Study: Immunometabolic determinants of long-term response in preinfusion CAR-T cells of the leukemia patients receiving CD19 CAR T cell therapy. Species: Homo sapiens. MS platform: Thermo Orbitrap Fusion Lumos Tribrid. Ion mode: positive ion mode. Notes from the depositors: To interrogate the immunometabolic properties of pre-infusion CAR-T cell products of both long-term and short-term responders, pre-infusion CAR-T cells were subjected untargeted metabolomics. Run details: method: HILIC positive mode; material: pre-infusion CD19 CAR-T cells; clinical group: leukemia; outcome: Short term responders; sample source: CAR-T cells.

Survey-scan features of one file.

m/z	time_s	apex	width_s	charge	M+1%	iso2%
153.0528	2	1.4e5	3	-	-	-
102.0913	3	5.6e5	19	-	-	-
168.9825	3	2.5e5	46	-	-	-
209.1172	3	1.3e5	48	-	-	-
177.1275	3	1.2e5	48	-	-	-
156.1019	3	1.1e5	47	-	-	-
538.1638	3	1.1e5	4	-	-	-
95.0603	3	9.2e5	4	-	-	-
276.1958	3	2.6e5	37	-	-	-
179.1180	3	2.2e5	48	-	-	-
196.1445	3	1.9e5	12	-	-	-
212.1281	3	1.8e5	47	-	-	-
164.0566	3	1.7e5	5	-	-	-
218.1035	3	1.6e5	7	-	-	-
260.1493	3	1.3e5	15	-	-	-
282.2793	3	1.2e5	5	-	-	-
223.0827	3	1.1e5	19	-	-	-
272.9699	3	1.0e5	5	-	-	-
230.1752	4	2.8e5	46	-	-	-
213.1123	4	1.1e5	17	-	-	-
197.1537	4	1.0e5	12	-	-	-
170.1175	5	7.0e5	51	-	-	-
265.1629	5	3.0e5	49	-	-	-
135.0665	5	2.1e5	8	-	-	-
396.3473	5	2.1e5	46	-	-	-
173.0822	5	2.0e5	6	-	-	-
104.0706	5	2.0e5	42	-	-	-
275.0947	5	1.6e5	10	-	-	-
169.9660	5	1.5e5	45	-	-	-
202.0887	5	1.5e5	20	-	-	-
122.1011	5	1.4e5	4	-	-	-
79.0416	5	1.3e5	28	-	-	-
173.0921	5	1.3e5	20	-	-	-
147.0553	5	1.3e5	45	-	-	-
228.1595	5	1.2e5	45	-	-	-
283.1541	5	1.2e5	48	-	-	-
223.1329	5	1.2e5	46	-	-	-
159.1167	5	1.1e5	27	-	-	-
163.1117	5	1.1e5	34	-	-	-
302.1962	5	1.1e5	3	-	-	-
131.0702	5	1.0e5	11	-	-	-
240.1958	5	1.0e5	11	-	-	-
224.1283	5	1.0e5	12	-	-	-
346.2227	5	8.6e4	3	-	-	-
237.1486	6	1.3e5	45	-	-	-
234.1489	6	1.3e5	48	-	-	-
281.9939	6	1.2e5	27	-	-	-
106.0651	6	1.0e5	48	-	-	-
90.0549	6	9.3e4	10	-	-	-
150.0914	6	1.9e5	47	-	-	-
227.1837	6	1.5e5	45	-	-	-
71.0603	6	1.0e5	16	-	-	-
158.0964	6	1.0e5	22	-	-	-
138.9688	6	9.6e4	10	-	-	-
190.1088	7	8.3e5	2	-	-	-
109.0760	7	7.9e5	6	-	-	-
177.1135	7	6.0e5	2	-	-	-
175.0978	7	5.3e5	2	-	-	-
76.0393	7	5.3e5	4	-	-	-
204.1243	7	4.7e5	3	-	-	-
188.0931	7	4.7e5	2	-	-	-
134.0712	7	4.6e5	2	-	-	-
192.1245	7	4.5e5	3	-	-	-
217.1197	7	4.5e5	2	-	-	-
176.0931	7	4.2e5	6	-	-	-
189.1135	7	4.2e5	2	-	-	-
108.0556	7	3.8e5	6	-	-	-
229.1198	7	3.6e5	3	-	-	-
200.0930	7	3.6e5	7	-	-	-
243.1351	7	3.6e5	3	-	-	-
214.1085	7	3.5e5	3	-	-	-
94.0651	7	3.2e5	24	-	-	-
115.1229	7	3.2e5	15	-	-	-
206.1400	7	3.1e5	2	-	-	-
152.0819	7	3.0e5	6	-	-	-
241.1195	7	2.9e5	6	-	-	-
215.1037	7	2.8e5	4	-	-	-
96.0681	7	2.8e5	7	-	-	-
206.1036	7	2.7e5	4	-	-	-
216.1242	7	2.7e5	4	-	-	-
203.1037	7	2.6e5	3	-	-	-
181.1085	7	2.6e5	2	-	-	-
187.0978	7	2.5e5	6	-	-	-
121.0760	7	2.4e5	5	-	-	-
193.1084	7	2.3e5	5	-	-	-
270.1462	7	2.3e5	2	-	-	-
164.0930	7	2.2e5	5	-	-	-
245.1510	7	2.1e5	5	-	-	-
162.1026	7	2.0e5	4	-	-	-
228.1239	7	2.0e5	7	-	-	-
139.0978	7	2.0e5	7	-	-	-
137.0709	7	2.0e5	47	-	-	-
218.1398	7	1.9e5	4	-	-	-
227.1040	7	1.9e5	8	-	-	-
230.1396	7	1.8e5	8	-	-	-
164.0819	7	1.8e5	7	-	-	-
139.1229	7	1.8e5	15	-	-	-
253.1194	7	1.7e5	5	-	-	-
242.1392	7	1.5e5	11	-	-	-
232.1190	7	1.5e5	6	-	-	-
233.1514	7	1.5e5	6	-	-	-
169.1335	7	1.3e5	15	-	-	-
136.9709	7	1.2e5	7	-	-	-
376.2330	7	1.2e5	46	-	-	-
256.1548	7	1.2e5	7	-	-	-
193.1443	7	1.2e5	6	-	-	-
137.1324	7	1.1e5	5	-	-	-
438.3787	7	8.8e4	8	-	-	-
96.0556	7	4.3e5	5	-	-	-
86.0838	7	4.1e5	5	-	-	-
119.0815	7	4.0e5	6	-	-	-
184.1082	7	2.7e5	3	-	-	-
354.3368	7	1.7e5	46	-	-	-
220.1192	7	1.7e5	7	-	-	-
124.0393	7	1.4e5	49	-	-	-
100.0586	7	1.2e5	9	-	-	-
220.1696	7	1.1e5	35	-	-	-
173.1285	7	9.3e4	47	-	-	-
142.0863	7	9.1e4	16	-	-	-
180.9817	8	1.7e5	22	-	-	-
137.0457	8	1.1e5	24	-	-	-
88.1120	9	1.2e5	48	-	-	-
122.1016	9	1.1e5	16	-	-	-
185.1173	9	9.5e4	3	-	-	-
270.2791	9	9.2e4	16	-	-	-
182.1177	9	9.1e4	6	-	-	-
114.0913	9	9.7e5	13	-	-	-
226.1803	9	7.8e5	46	-	-	-
250.0253	9	5.2e5	46	-	-	-
222.1489	9	3.4e5	51	-	-	-
141.0785	9	2.9e5	22	-	-	-
111.0804	9	2.7e5	22	-	-	-
75.9948	9	2.0e5	13	-	-	-
318.1913	9	1.8e5	48	-	-	-
289.2568	9	1.8e5	7	-	-	-
136.0756	9	1.6e5	19	-	-	-
166.0862	9	1.5e5	48	-	-	-
340.2847	9	1.5e5	19	-	-	-
396.9789	9	1.4e5	40	-	-	-
214.1227	9	1.2e5	35	-	-	-
286.1650	9	1.1e5	20	-	-	-
138.0549	9	1.1e5	43	-	-	-
252.1593	9	9.1e4	5	-	-	-
238.1439	9	9.1e4	8	-	-	-
117.1022	10	1.9e5	50	-	-	-
186.9932	10	1.8e5	43	-	-	-
147.1129	10	1.4e5	46	-	-	-
80.1309	10	1.2e5	11	-	-	-
169.9859	10	1.1e5	18	-	-	-
126.1364	10	9.9e4	23	-	-	-
126.9720	10	9.7e4	40	-	-	-
270.1700	10	8.7e4	10	-	-	-
282.2792	11	8.9e4	8	-	-	-
95.0491	11	1.1e5	7	-	-	-
213.1484	11	1.1e5	43	-	-	-
157.1336	11	1.0e5	15	-	-	-
126.0549	11	9.9e4	12	-	-	-
334.1860	11	9.2e4	2	-	-	-
198.1125	12	9.2e4	7	-	-	-
156.9906	13	1.1e5	42	-	-	-
123.0803	13	9.4e5	13	-	-	-
101.1073	13	3.2e5	48	-	-	-
258.2064	13	1.9e5	46	-	-	-
182.1540	13	1.8e5	39	-	-	-
199.9991	13	1.6e5	46	-	-	-
196.1261	13	1.4e5	47	-	-	-
169.0971	13	1.4e5	47	-	-	-
242.2116	13	1.1e5	13	-	-	-
249.1485	13	1.0e5	7	-	-	-
325.2010	13	9.5e4	9	-	-	-
152.1070	14	1.8e5	47	-	-	-
236.1646	14	1.1e5	9	-	-	-
197.1284	15	1.5e5	48	-	-	-
214.9883	15	9.2e4	18	-	-	-
338.1458	15	8.9e4	5	-	-	-
141.9833	16	3.5e5	44	-	-	-
196.1332	16	2.6e5	54	-	-	-
187.1078	16	1.3e5	44	-	-	-
329.0053	16	1.1e5	42	-	-	-
335.2946	16	1.1e5	14	-	-	-
181.0860	16	9.9e4	31	-	-	-
207.1380	16	9.5e4	11	-	-	-
210.0091	16	3.1e5	47	-	-	-
96.0443	16	2.6e5	50	-	-	-
184.1697	16	9.5e4	40	-	-	-
309.1697	16	8.6e4	5	-	-	-
179.0928	17	3.9e5	9	-	-	-
121.0635	17	1.6e5	8	-	-	-
262.1915	17	1.2e5	46	-	-	-
203.1034	17	9.6e4	6	-	-	-
223.1694	17	9.5e4	14	-	-	-
113.1072	18	8.5e5	5	-	-	-
215.1037	18	1.2e5	10	-	-	-
214.9836	18	1.6e5	37	-	-	-
73.0396	18	9.9e4	6	-	-	-
124.0523	19	5.2e5	17	-	-	-
125.0841	19	1.1e5	6	-	-	-
165.9909	19	1.1e6	45	-	-	-
132.1019	19	6.0e5	37	-	-	-
178.9863	19	3.4e5	20	-	-	-
230.0040	19	2.6e5	33	-	-	-
212.9914	19	1.3e5	46	-	-	-
232.9982	19	1.0e5	10	-	-	-
154.9774	19	8.8e4	6	-	-	-
199.1078	19	8.6e4	6	-	-	-
220.1193	20	1.5e5	11	-	-	-
98.0474	20	1.0e5	8	-	-	-
227.0093	21	1.3e5	45	-	-	-
364.2331	21	1.0e5	14	-	-	-
123.0803	22	9.0e5	6	-	-	-
208.9986	22	2.2e5	46	-	-	-
210.1602	22	1.3e5	29	-	-	-
210.1124	22	1.1e5	42	-	-	-
180.1384	22	1.4e5	46	-	-	-
75.0934	22	1.2e5	29	-	-	-
316.1756	23	1.1e5	34	-	-	-
223.9265	24	1.6e5	39	-	-	-
368.3159	24	1.5e5	45	-	-	-
394.1541	24	1.5e5	44	-	-	-
353.3245	24	1.2e5	47	-	-	-
329.1577	24	1.1e5	6	-	-	-
438.9896	24	1.0e5	18	-	-	-
127.0740	24	9.6e4	8	-	-	-
199.0012	25	6.9e5	62	-	-	-
178.2845	25	1.9e5	9	-	-	-
267.1591	25	1.7e5	35	-	-	-
122.0812	25	1.1e5	35	-	-	-
145.0972	25	4.6e5	3	-	-	-
76.0393	25	4.0e5	10	-	-	-
138.1024	25	3.0e5	7	-	-	-
362.2173	25	1.0e5	22	-	-	-
113.1073	26	8.4e5	14	-	-	-
126.1025	26	5.7e5	11	-	-	-
337.1426	26	5.1e5	47	-	-	-
153.1135	26	2.9e5	9	-	-	-
304.1757	26	1.7e5	46	-	-	-
208.0209	26	1.6e5	29	-	-	-
196.9949	26	1.5e5	17	-	-	-
154.0863	26	1.4e5	46	-	-	-
537.8789	26	1.2e5	4	-	-	-
95.0491	26	9.8e4	24	-	-	-
334.1862	26	9.6e4	34	-	-	-
412.3424	26	8.7e4	7	-	-	-
344.2277	26	8.6e4	14	-	-	-
169.1699	26	8.6e4	26	-	-	-
138.0913	26	9.4e5	41	-	-	-
139.9878	26	9.3e5	46	-	-	-
123.0803	26	9.3e5	6	-	-	-
167.9864	26	3.8e5	46	-	-	-
228.0198	26	3.0e5	46	-	-	-
126.1106	26	2.2e5	53	-	-	-
200.1281	26	1.5e5	47	-	-	-
211.0105	26	1.5e5	39	-	-	-
194.1176	26	1.5e5	47	-	-	-
325.2011	26	1.3e5	23	-	-	-
269.1383	26	1.1e5	25	-	-	-
346.2225	26	9.1e4	29	-	-	-
238.1439	26	8.9e4	18	-	-	-
148.1121	26	8.9e4	19	-	-	-
380.2281	26	8.7e4	28	-	-	-
288.1808	26	8.6e4	19	-	-	-
124.0523	27	5.2e5	12	-	-	-
244.1908	27	5.1e5	47	-	-	-
254.0179	27	2.8e5	46	-	-	-
97.0647	27	4.5e5	10	-	-	-
169.0018	27	1.8e5	44	-	-	-
435.1794	27	1.7e5	46	-	-	-
194.0054	27	1.4e5	43	-	-	-
134.0964	27	1.1e5	44	-	-	-
310.9186	27	1.1e5	12	-	-	-
186.1490	27	8.8e4	30	-	-	-
82.0480	28	1.5e5	17	-	-	-
208.1193	28	1.2e5	9	-	-	-
167.1291	28	1.1e5	14	-	-	-
221.1174	29	8.6e4	8	-	-	-
169.9859	30	1.0e5	21	-	-	-
93.0213	30	1.0e6	4	-	-	-
123.0803	30	9.0e5	3	-	-	-
211.9932	30	3.3e5	46	-	-	-
228.1959	30	2.7e5	47	-	-	-
397.9629	30	1.9e5	46	-	-	-
214.1083	30	1.3e5	24	-	-	-
215.1037	30	1.2e5	8	-	-	-
127.0747	30	1.2e5	15	-	-	-
167.0815	30	1.1e5	35	-	-	-
165.1022	30	1.1e5	42	-	-	-
350.3053	30	1.0e5	7	-	-	-
254.1751	30	9.8e4	43	-	-	-
256.9159	30	9.0e4	20	-	-	-
233.1514	30	8.9e4	6	-	-	-
352.1419	30	8.8e4	11	-	-	-
253.0206	31	9.8e5	46	-	-	-
209.0130	31	7.3e5	43	-	-	-
101.0345	31	3.6e5	7	-	-	-
177.1387	31	2.2e5	50	-	-	-
151.9752	31	1.7e5	44	-	-	-
344.2281	31	1.3e5	11	-	-	-
330.2641	31	1.2e5	38	-	-	-
230.1394	31	1.1e5	24	-	-	-
295.1906	31	1.1e5	45	-	-	-
320.2069	31	1.0e5	39	-	-	-
242.2116	31	9.9e4	12	-	-	-
324.2018	31	9.9e4	4	-	-	-
71.0603	31	9.7e4	28	-	-	-
256.1546	31	8.8e4	10	-	-	-
86.0838	31	3.0e5	8	-	-	-
242.1391	31	9.7e4	19	-	-	-
137.0821	32	4.1e5	7	-	-	-
138.1025	32	3.8e5	6	-	-	-
177.1134	32	2.4e5	4	-	-	-
231.1355	32	1.5e5	11	-	-	-
189.1136	32	1.2e5	18	-	-	-
220.1193	32	1.2e5	6	-	-	-
223.1187	32	1.1e5	12	-	-	-
256.1306	32	1.1e5	6	-	-	-
125.0841	32	1.0e5	8	-	-	-
163.0978	32	1.1e6	8	-	-	-
149.0822	32	6.0e5	7	-	-	-
136.0869	32	5.3e5	4	-	-	-
161.0821	32	3.8e5	4	-	-	-
167.0927	32	2.5e5	8	-	-	-
121.0635	32	1.4e5	3	-	-	-
203.1035	32	1.1e5	10	-	-	-
82.0525	32	1.0e5	7	-	-	-
183.0878	32	9.7e4	3	-	-	-
164.1182	32	9.3e4	16	-	-	-
245.1512	32	9.2e4	3	-	-	-
286.1651	33	9.4e4	20	-	-	-
90.0913	33	9.4e4	21	-	-	-
170.1539	33	8.6e4	4	-	-	-
151.0866	35	1.7e5	47	-	-	-
283.1752	35	1.1e5	38	-	-	-
253.1798	35	8.9e4	16	-	-	-
123.0803	35	9.1e5	5	-	-	-
226.1077	35	1.7e5	26	-	-	-
225.9219	35	1.3e5	39	-	-	-
172.1332	35	1.2e5	35	-	-	-
211.9973	35	1.1e5	11	-	-	-
239.1279	35	1.1e5	13	-	-	-
280.2636	35	1.1e5	31	-	-	-
255.1591	35	1.0e5	23	-	-	-
194.9973	36	6.9e5	46	-	-	-
214.1437	36	5.3e5	50	-	-	-
274.1650	36	1.6e5	20	-	-	-
380.2644	36	1.2e5	18	-	-	-
200.9682	36	1.1e5	15	-	-	-
169.1335	36	1.1e5	20	-	-	-
165.1386	36	9.2e4	23	-	-	-
237.1851	36	8.8e4	19	-	-	-
402.9878	36	1.3e5	33	-	-	-
335.2945	36	1.2e5	17	-	-	-
127.0750	36	1.1e5	12	-	-	-
225.1486	36	9.7e4	13	-	-	-
100.0631	37	1.6e5	14	-	-	-
206.1036	37	1.4e5	20	-	-	-
290.1054	37	1.0e5	34	-	-	-
270.1460	37	1.0e5	13	-	-	-
360.2017	37	8.6e4	15	-	-	-
126.1364	37	9.2e4	18	-	-	-
165.9828	38	2.1e5	44	-	-	-
200.0929	38	2.0e5	4	-	-	-
193.0063	38	1.7e5	7	-	-	-
162.1026	38	1.1e5	20	-	-	-
193.1082	38	1.1e5	4	-	-	-
218.1400	38	9.1e4	5	-	-	-
123.0803	38	7.9e5	3	-	-	-
197.0007	38	1.3e5	7	-	-	-
113.1072	39	8.0e5	2	-	-	-
270.2792	39	8.7e4	13	-	-	-
362.2173	40	9.2e4	15	-	-	-
192.1020	40	9.6e4	18	-	-	-
74.0988	41	2.4e5	17	-	-	-
352.1421	41	9.7e4	9	-	-	-
392.2459	41	9.4e4	35	-	-	-
114.0912	42	8.9e5	3	1	8	-
184.0016	42	2.2e5	41	-	-	-
157.9746	42	1.5e5	52	-	-	-
186.1125	42	1.4e5	10	-	-	-
201.1234	42	1.4e5	49	-	-	-
240.1960	42	1.2e5	32	-	-	-
153.1023	42	9.2e4	16	-	-	-
181.0860	42	9.2e4	9	-	-	-
346.1317	42	2.7e5	20	-	-	-
122.1011	42	1.2e5	11	-	-	-
216.9793	42	1.0e5	37	-	-	-
261.1598	42	1.0e5	32	-	-	-
238.1439	42	9.4e4	6	-	-	-
438.9897	43	1.0e5	12	-	-	-
136.0869	43	5.5e5	7	-	-	-
161.0821	43	4.1e5	7	-	-	-
137.0820	43	3.7e5	3	-	-	-
189.1135	43	1.9e5	6	-	-	-
169.1223	43	9.9e4	26	-	-	-
412.3420	43	9.5e4	14	-	-	-
185.9971	43	9.4e4	4	-	-	-
220.1194	43	9.0e4	6	-	-	-
113.1072	44	8.2e5	4	-	-	-
254.0241	44	1.5e5	38	-	-	-
157.1335	44	1.1e5	30	-	-	-
198.1125	44	1.1e5	16	-	-	-
